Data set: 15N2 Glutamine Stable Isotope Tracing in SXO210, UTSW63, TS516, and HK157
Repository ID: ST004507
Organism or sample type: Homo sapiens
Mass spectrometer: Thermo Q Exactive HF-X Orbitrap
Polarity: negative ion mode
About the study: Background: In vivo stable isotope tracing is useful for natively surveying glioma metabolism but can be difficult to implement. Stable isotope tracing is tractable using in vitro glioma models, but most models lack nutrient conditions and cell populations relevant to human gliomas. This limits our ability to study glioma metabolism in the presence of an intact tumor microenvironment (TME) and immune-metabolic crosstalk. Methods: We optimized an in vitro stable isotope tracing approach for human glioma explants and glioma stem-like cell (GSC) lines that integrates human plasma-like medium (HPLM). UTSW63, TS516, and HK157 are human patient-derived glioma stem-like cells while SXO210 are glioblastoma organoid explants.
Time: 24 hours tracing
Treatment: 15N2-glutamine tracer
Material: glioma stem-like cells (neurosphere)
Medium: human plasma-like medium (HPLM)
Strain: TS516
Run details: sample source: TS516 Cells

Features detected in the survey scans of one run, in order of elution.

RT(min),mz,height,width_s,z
15.50,168.996,1.7e5,8,-
15.50,132.056,1.6e5,8,-
15.50,78.959,1.5e5,10,-
15.50,99.020,1.4e5,6,-
15.50,97.040,1.3e5,9,-
15.50,384.995,1.2e5,8,-
15.50,263.035,1.2e5,9,-
15.50,116.959,1.2e5,9,-
15.50,74.025,1.2e5,9,-
15.50,113.035,1.1e5,10,-
15.50,94.982,1.0e5,8,-
15.50,94.998,9.8e4,12,-
15.50,116.035,7.2e4,10,-
15.50,128.010,6.2e4,10,-
15.50,150.030,6.1e4,6,-
15.50,143.107,5.9e4,9,-
15.50,164.011,5.8e4,9,-
15.50,212.075,5.7e4,8,-
15.50,385.001,5.7e4,29,-
15.50,138.031,5.5e4,8,-
15.50,129.019,5.5e4,9,-
15.50,134.047,5.3e4,9,-
15.50,134.973,5.0e4,9,-
15.50,265.147,4.6e4,9,-
15.50,115.999,4.4e4,5,-
15.50,133.014,4.1e4,9,-
15.51,169.029,6.3e5,16,-
15.51,109.040,6.0e5,8,1
15.51,385.108,3.7e5,16,-
15.51,88.004,1.1e5,10,-
15.51,224.845,1.1e5,34,-
15.51,124.051,1.0e5,8,-
15.51,105.046,9.9e4,8,-
15.51,169.005,9.6e4,7,-
15.51,110.036,8.7e4,8,-
15.51,208.934,8.5e4,7,-
15.51,120.056,8.1e4,8,-
15.51,130.041,7.1e4,7,-
15.51,123.056,7.0e4,8,-
15.51,100.004,6.7e4,12,-
